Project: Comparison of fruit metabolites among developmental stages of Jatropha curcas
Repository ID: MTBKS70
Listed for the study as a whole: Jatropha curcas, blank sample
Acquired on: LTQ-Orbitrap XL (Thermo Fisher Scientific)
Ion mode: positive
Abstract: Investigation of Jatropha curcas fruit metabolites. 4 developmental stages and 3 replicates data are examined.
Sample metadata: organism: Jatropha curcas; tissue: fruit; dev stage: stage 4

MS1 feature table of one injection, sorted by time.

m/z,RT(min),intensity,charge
470.912,4.83,6.9e4,-
638.885,4.83,6.8e4,-
474.430,4.83,6.8e4,-
518.923,4.83,6.5e4,-
126.040,4.83,6.4e4,-
582.396,4.83,6.3e4,-
526.901,4.83,5.9e4,-
240.953,4.83,5.7e4,-
490.944,4.83,5.6e4,-
174.025,4.83,5.6e4,-
452.951,4.83,5.6e4,-
188.725,4.83,5.3e4,-
639.886,4.83,5.3e4,1
188.741,4.83,5.1e4,-
110.509,4.83,5.1e4,-
188.728,4.83,5.1e4,-
188.731,4.83,5.0e4,-
368.923,4.83,4.7e4,-
188.744,4.83,4.7e4,-
154.030,4.83,4.7e4,-
287.960,4.83,4.6e4,-
471.913,4.83,4.6e4,-
188.722,4.83,4.5e4,-
188.734,4.83,4.5e4,-
298.941,4.83,4.5e4,-
489.927,4.83,4.4e4,-
556.967,4.83,4.2e4,-
112.001,4.83,4.2e4,-
537.937,4.83,4.0e4,-
188.715,4.83,3.7e4,-
188.712,4.83,3.6e4,-
188.747,4.83,3.4e4,-
496.910,4.86,3.0e5,-
261.031,4.86,2.8e5,1
105.004,4.86,2.8e5,-
157.015,4.86,2.8e5,-
410.924,4.86,2.4e5,-
167.013,4.86,2.2e5,-
216.072,4.86,1.7e5,-
315.000,4.86,1.5e5,-
183.964,4.86,1.4e5,-
427.951,4.86,1.4e5,-
431.938,4.86,1.3e5,2
338.971,4.86,1.3e5,-
113.532,4.86,1.3e5,-
192.062,4.86,1.2e5,-
188.083,4.86,1.2e5,-
417.440,4.86,1.2e5,2
272.953,4.86,1.1e5,-
367.466,4.86,1.1e5,-
339.469,4.86,1.0e5,-
400.940,4.86,9.8e4,-
165.051,4.86,9.3e4,-
146.030,4.86,8.2e4,-
253.984,4.86,8.0e4,-
454.909,4.86,7.4e4,-
131.542,4.86,6.8e4,-
119.515,4.86,6.4e4,-
366.965,4.86,6.4e4,-
187.057,4.86,5.6e4,-
198.940,4.86,5.3e4,-
213.916,4.86,5.0e4,-
382.462,4.86,4.9e4,-
208.082,4.86,4.7e4,-
611.891,4.86,4.7e4,-
267.981,4.86,4.3e4,-
110.005,4.88,1.6e5,-
297.967,4.88,7.3e4,-
182.957,4.88,7.1e4,-
170.050,4.88,5.5e4,-
296.968,4.88,5.1e4,-
273.974,4.88,4.9e4,-
342.089,4.88,4.8e4,-
215.994,4.91,2.2e5,-
563.341,4.91,8.9e4,-
255.939,4.91,8.3e4,-
263.934,4.91,8.0e4,-
194.147,4.91,7.7e4,-
304.960,4.91,5.7e4,-
265.931,4.91,5.1e4,-
194.975,4.91,3.5e4,-
171.992,4.91,3.5e4,-
248.157,4.93,6.4e4,-
217.989,4.93,6.3e4,-
149.953,4.96,1.4e5,-
190.980,4.96,9.0e4,-
235.186,4.96,7.1e4,-
151.950,4.96,6.7e4,-
192.976,4.96,5.4e4,-
234.181,4.96,4.3e4,-
154.014,4.96,3.4e4,-
553.268,4.99,7.6e4,3
415.202,4.99,3.9e4,-
141.959,5.02,2.2e5,-
201.008,5.02,1.1e5,-
143.040,5.02,7.8e4,-
297.058,5.02,4.9e4,-
153.949,5.02,4.6e4,-
175.036,5.02,3.6e4,-
176.013,5.02,3.5e4,-
178.036,5.02,3.5e4,-
371.316,5.02,3.4e4,-
1102.700,5.05,1.7e5,-
834.909,5.05,6.1e4,-
235.175,5.05,6.0e4,-
546.278,5.05,5.3e4,-
162.071,5.05,4.2e4,-
540.612,5.08,3.2e5,1
551.352,5.08,1.5e5,2
235.186,5.08,7.0e4,-
119.107,5.08,6.1e4,-
150.014,5.08,5.3e4,-
415.449,5.08,5.3e4,-
102.013,5.08,5.3e4,-
173.030,5.08,5.0e4,-
558.586,5.08,4.9e4,-
137.133,5.08,3.9e4,-
282.222,5.08,3.6e4,-
469.354,5.08,3.5e4,-
302.117,5.08,3.4e4,-
812.920,5.08,3.3e4,-
182.985,5.11,1.8e5,-
541.281,5.11,1.2e5,-
132.004,5.11,1.1e5,-
1146.755,5.11,1.1e5,1
436.342,5.11,1.1e5,1
812.420,5.11,8.9e4,-
269.247,5.11,6.5e4,-
199.029,5.11,6.0e4,-
208.191,5.11,5.4e4,-
415.198,5.11,4.9e4,-
196.154,5.11,4.7e4,-
297.242,5.11,4.4e4,-
314.269,5.11,4.2e4,-
213.149,5.11,4.2e4,-
279.159,5.11,3.9e4,-
110.020,5.11,3.9e4,-
666.245,5.11,3.4e4,-
199.133,5.11,3.3e4,-
283.263,5.15,3.0e5,1
818.412,5.15,2.3e5,2
195.088,5.15,1.6e5,1
1118.723,5.15,1.6e5,1
163.133,5.15,1.1e5,-
328.321,5.15,7.5e4,1
131.052,5.15,7.4e4,-
134.063,5.15,7.2e4,-
199.181,5.15,6.3e4,-
545.944,5.15,6.3e4,-
300.290,5.15,4.8e4,-
281.247,5.15,4.6e4,-
116.053,5.15,4.3e4,-
237.091,5.15,4.0e4,-
100.112,5.15,3.8e4,-
195.063,5.15,3.7e4,-
626.279,5.15,3.6e4,-
294.264,5.15,3.5e4,-
391.284,5.18,2.8e5,1
1101.696,5.18,2.7e5,-
134.987,5.18,1.3e5,-
1123.678,5.18,1.2e5,1
204.027,5.18,9.7e4,-
1103.703,5.18,7.2e4,1
235.176,5.18,5.2e4,-
257.124,5.18,4.8e4,-
207.159,5.18,4.7e4,-
174.128,5.18,4.0e4,-
220.129,5.18,3.7e4,-
552.355,5.18,3.6e4,-
546.613,5.18,3.6e4,-
121.124,5.18,3.5e4,-
177.034,5.21,3.0e5,-
540.947,5.21,2.9e5,-
116.071,5.21,2.0e5,-
130.086,5.21,1.9e5,-
115.087,5.21,1.8e5,-
255.232,5.21,9.8e4,-
834.407,5.21,9.1e4,-
176.032,5.21,6.5e4,-
267.268,5.21,6.4e4,-
607.265,5.21,6.0e4,1
179.013,5.21,5.8e4,-
553.260,5.21,4.5e4,-
155.107,5.21,4.2e4,-
151.097,5.21,4.2e4,-
179.070,5.21,3.7e4,-
207.985,5.21,3.5e4,-
221.024,5.24,2.5e5,-
130.008,5.24,1.9e5,-
218.060,5.24,9.0e4,-
309.166,5.24,8.8e4,-
145.068,5.24,7.6e4,-
178.977,5.24,7.4e4,-
150.058,5.24,6.2e4,-
284.018,5.24,5.2e4,-
282.021,5.24,4.9e4,-
172.153,5.24,4.8e4,-
120.024,5.24,4.5e4,-
223.058,5.24,4.2e4,-
163.060,5.24,4.0e4,-
